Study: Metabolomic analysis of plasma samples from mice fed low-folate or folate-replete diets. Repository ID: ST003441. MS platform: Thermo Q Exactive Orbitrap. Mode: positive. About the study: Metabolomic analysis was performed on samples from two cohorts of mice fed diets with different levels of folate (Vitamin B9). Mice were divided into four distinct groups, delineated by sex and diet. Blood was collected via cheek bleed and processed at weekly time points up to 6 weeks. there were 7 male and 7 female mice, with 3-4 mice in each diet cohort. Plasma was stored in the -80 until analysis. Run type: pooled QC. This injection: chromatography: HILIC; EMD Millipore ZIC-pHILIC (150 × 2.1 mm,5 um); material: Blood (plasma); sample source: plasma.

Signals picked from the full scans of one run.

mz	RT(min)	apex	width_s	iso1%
212.016	8.82	3.3e5	14	-
125.076	8.86	1.4e6	11	-
156.077	8.90	4.2e7	18	7
110.071	8.90	5.3e6	17	7
164.085	8.90	7.1e5	19	-
184.073	8.90	5.8e5	14	-
165.088	8.92	1.6e7	18	-
118.079	8.92	3.5e6	17	-
362.083	8.92	1.5e6	13	14
178.059	8.92	7.7e5	14	-
104.107	8.92	6.9e5	13	-
296.065	8.92	4.9e5	12	-
157.074	8.92	4.7e5	18	-
259.107	8.92	4.2e5	12	-
822.855	8.92	3.2e5	9	-
258.110	8.94	1.1e8	13	9
280.092	8.94	5.5e6	12	8
336.087	8.94	1.1e6	12	-
284.106	8.94	5.0e5	12	-
164.091	8.94	3.5e5	17	-
132.077	8.96	2.2e8	12	0
114.066	8.96	9.0e5	11	-
873.528	8.96	5.6e5	8	-
133.074	8.98	2.9e6	9	-
343.164	8.98	1.1e6	14	-
258.121	8.98	6.0e5	12	-
125.000	8.98	5.2e5	13	-
361.087	8.98	3.8e5	12	-
118.086	9.00	1.9e6	47	-
441.162	9.00	1.3e6	15	20
968.470	9.00	5.2e5	6	-
133.080	9.02	1.0e7	13	-
90.055	9.02	8.7e6	12	3
94.062	9.02	5.7e5	9	-
968.583	9.02	3.8e5	4	-
212.104	9.04	7.3e5	26	-
86.060	9.04	5.4e5	43	-
132.066	9.06	4.7e6	12	-
129.066	9.08	7.9e5	13	-
213.094	9.08	5.9e5	37	-
616.175	9.08	4.9e5	39	-
212.080	9.08	3.3e5	19	-
230.096	9.10	6.8e5	14	-
212.175	9.10	3.4e5	13	-
385.003	9.12	4.4e5	34	-
244.079	9.14	2.2e6	13	10
281.030	9.14	1.6e6	12	-
391.101	9.14	7.8e5	11	-
212.106	9.14	7.4e5	59	-
306.030	9.14	3.5e5	14	-
234.077	9.16	2.6e7	17	7
203.053	9.16	2.2e7	15	7
307.026	9.16	1.2e6	34	-
193.095	9.16	7.4e5	18	-
215.094	9.16	5.3e5	22	-
261.121	9.16	3.8e5	12	-
212.081	9.16	3.4e5	7	-
302.071	9.17	8.8e5	38	-
219.027	9.17	3.7e5	13	-
297.004	9.17	3.6e5	12	-
304.150	9.17	3.3e5	8	-
131.053	9.19	2.4e6	5	-
822.908	9.19	3.3e5	21	-
405.199	9.21	5.4e5	40	-
130.045	9.21	3.8e5	6	-
144.982	9.23	2.5e6	33	-
229.118	9.23	7.2e5	14	-
147.070	9.23	3.4e5	7	-
189.123	9.25	3.7e5	13	-
114.091	9.27	1.5e6	85	-
115.112	9.27	9.8e5	401	-
146.093	9.27	8.6e5	11	-
130.054	9.27	4.4e5	15	-
149.081	9.27	4.2e5	15	-
147.081	9.27	4.1e5	17	-
130.089	9.29	3.1e5	14	-
169.058	9.31	8.1e6	14	5
89.060	9.31	2.7e6	109	5
151.048	9.31	1.9e6	12	6
152.032	9.31	9.7e5	13	-
191.040	9.31	8.6e5	12	-
185.032	9.31	6.3e5	14	-
130.050	9.33	8.7e7	15	6
147.076	9.33	8.0e7	14	5
84.044	9.33	6.8e6	14	4
73.065	9.33	2.2e6	351	-
101.071	9.33	2.2e6	14	5
117.091	9.33	1.7e6	118	-
171.076	9.33	1.7e6	14	12
233.915	9.33	4.2e5	151	-
148.074	9.35	4.9e5	15	-
190.119	9.37	4.1e5	14	-
131.047	9.37	3.3e5	13	-
126.022	9.43	4.4e6	14	2
710.785	9.43	4.3e5	11	-
155.107	9.43	4.2e5	377	-
169.986	9.47	1.1e6	15	-
148.004	9.47	5.8e5	15	-
365.105	9.49	2.0e6	12	13
133.061	9.49	9.5e5	12	-
144.982	9.51	3.0e6	198	-
155.043	9.51	1.0e6	13	-
235.913	9.51	3.6e5	126	-
146.980	9.61	1.3e6	259	-
118.086	9.65	1.6e6	19	-
118.086	9.73	1.6e6	24	-
114.091	9.73	1.2e6	55	-
219.098	9.73	8.3e5	10	-
106.050	9.77	1.3e6	12	-
599.614	9.77	3.7e5	18	-
118.061	9.79	1.8e6	11	-
599.949	9.83	3.4e5	19	-
113.071	9.87	1.2e6	6	-
148.061	9.91	2.1e6	11	6
154.074	9.91	1.6e6	11	-
117.091	9.91	1.2e6	17	-
136.064	9.91	5.7e5	11	-
198.085	9.93	8.9e6	13	7
214.059	9.93	1.0e6	14	8
70.065	9.93	3.4e5	7	-
176.103	9.95	2.6e7	13	6
220.067	9.95	4.3e5	11	-
114.055	9.95	3.6e5	15	-
159.076	9.97	3.4e7	13	7
113.071	9.97	1.5e6	10	8
184.073	9.97	1.2e6	19	-
116.071	9.97	6.2e5	17	-
115.087	9.97	4.9e5	13	-
200.103	9.97	3.1e5	13	-
125.071	10.03	1.7e6	7	-
162.076	10.07	1.4e6	11	-
144.066	10.09	7.3e5	12	-
125.071	10.29	1.7e6	19	-
276.119	10.31	2.3e6	11	9
212.044	10.35	3.4e5	8	-
104.107	10.37	6.7e6	14	4
205.082	10.37	5.6e5	11	-
305.145	10.39	3.7e5	11	-
128.954	10.43	7.9e5	166	-
118.086	10.44	1.4e6	190	-
123.040	10.44	4.2e5	476	-
125.071	10.46	1.6e6	169	-
250.051	10.64	3.6e6	134	7
241.031	10.64	6.9e5	12	-
193.095	10.66	3.6e5	133	-
249.045	10.66	3.4e5	11	-
114.091	10.68	1.3e6	199	-
212.087	10.72	3.9e5	45	-
276.155	10.76	5.2e5	12	-
203.053	10.94	7.3e5	13	-
755.604	11.10	4.5e5	7	-
233.161	11.12	4.6e5	13	-
337.172	11.16	4.0e5	13	-
309.165	11.22	4.0e5	13	-
175.144	11.32	3.8e5	19	-
203.150	11.48	1.7e6	18	10
221.150	11.50	4.6e5	14	-
427.095	11.56	6.4e5	12	-
798.752	11.64	3.5e5	10	-
304.161	11.68	1.8e6	12	10
276.155	11.70	7.9e5	12	13
157.170	11.92	7.3e5	57	-
735.777	12.08	3.3e5	11	-
147.113	12.08	3.2e5	20	-
189.160	12.28	7.3e5	19	-
262.888	12.34	4.8e5	11	-
368.049	12.34	3.3e5	7	-
142.939	12.36	6.8e5	12	-
212.085	12.36	5.8e5	23	-
212.087	12.36	5.3e5	12	-
117.091	12.38	1.4e6	176	-
164.921	12.40	6.1e5	17	-
308.091	12.42	4.5e5	14	-
212.103	12.42	3.8e5	30	-
215.016	12.44	2.2e6	7	7
160.076	12.49	6.0e5	47	14
191.139	12.53	4.2e6	17	9
247.167	12.65	2.4e6	194	-
133.097	12.67	4.5e6	22	6
116.071	12.67	4.1e6	23	-
115.087	12.67	1.0e6	22	-
189.135	12.75	3.3e5	19	-
144.982	12.83	1.9e6	48	-
161.129	12.91	2.0e6	17	-
235.080	12.97	4.3e5	61	-
248.170	12.99	3.5e5	164	-
250.051	13.01	1.9e6	55	8
234.077	13.03	5.7e6	61	-
405.199	13.07	3.1e5	63	-
128.954	13.30	7.5e5	66	-
169.095	13.64	6.7e5	21	-
130.086	13.66	7.3e6	28	7
84.081	13.66	6.9e5	25	6
191.077	13.66	6.1e5	21	-
147.113	13.68	8.7e6	25	6
124.087	13.70	9.2e5	9	-
137.104	13.72	5.4e5	24	-
155.127	13.76	6.2e5	25	-
73.065	13.84	1.8e6	46	-
117.091	13.84	1.2e6	34	-
